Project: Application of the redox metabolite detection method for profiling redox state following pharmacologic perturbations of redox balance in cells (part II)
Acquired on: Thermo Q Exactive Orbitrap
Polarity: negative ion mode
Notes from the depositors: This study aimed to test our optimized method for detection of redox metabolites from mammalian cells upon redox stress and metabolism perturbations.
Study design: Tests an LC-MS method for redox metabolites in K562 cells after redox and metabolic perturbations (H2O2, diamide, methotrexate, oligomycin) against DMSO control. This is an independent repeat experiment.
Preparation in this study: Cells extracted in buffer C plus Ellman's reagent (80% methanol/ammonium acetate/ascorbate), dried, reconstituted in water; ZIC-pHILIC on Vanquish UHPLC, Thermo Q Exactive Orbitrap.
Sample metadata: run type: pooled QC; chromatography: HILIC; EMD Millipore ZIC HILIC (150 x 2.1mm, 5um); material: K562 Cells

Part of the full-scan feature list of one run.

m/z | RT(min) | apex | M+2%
288.076 | 9.04 | 1.2e5 | -
335.095 | 9.04 | 1.2e5 | -
167.024 | 9.04 | 1.1e5 | -
201.020 | 9.04 | 9.8e4 | -
72.993 | 9.04 | 8.4e4 | -
109.041 | 9.04 | 8.3e4 | -
357.078 | 9.04 | 7.4e4 | -
282.029 | 9.04 | 7.0e4 | -
684.088 | 9.04 | 6.3e4 | -
265.021 | 9.04 | 5.6e4 | -
298.046 | 9.04 | 5.3e4 | -
261.150 | 9.04 | 5.2e4 | -
355.051 | 9.04 | 5.0e4 | -
199.134 | 9.04 | 5.0e4 | -
187.062 | 9.04 | 4.9e4 | -
356.150 | 9.04 | 4.9e4 | -
378.073 | 9.04 | 4.8e4 | -
297.071 | 9.04 | 4.4e4 | -
336.105 | 9.04 | 4.2e4 | -
321.047 | 9.04 | 4.0e4 | -
322.114 | 9.04 | 3.9e4 | -
316.035 | 9.04 | 3.7e4 | -
564.142 | 9.04 | 3.6e4 | -
341.061 | 9.04 | 3.6e4 | -
342.069 | 9.04 | 3.6e4 | -
243.030 | 9.04 | 3.6e4 | -
277.145 | 9.04 | 3.5e4 | -
221.082 | 9.04 | 3.4e4 | -
334.090 | 9.04 | 3.2e4 | -
100.004 | 9.04 | 3.1e4 | -
359.072 | 9.04 | 3.0e4 | -
334.106 | 9.04 | 2.9e4 | -
221.119 | 9.04 | 2.9e4 | -
329.097 | 9.04 | 2.8e4 | -
247.171 | 9.04 | 2.6e4 | -
363.075 | 9.06 | 2.2e5 | -
276.064 | 9.06 | 8.5e4 | -
286.919 | 9.06 | 6.0e4 | -
329.078 | 9.06 | 5.1e4 | -
521.106 | 9.08 | 8.5e4 | -
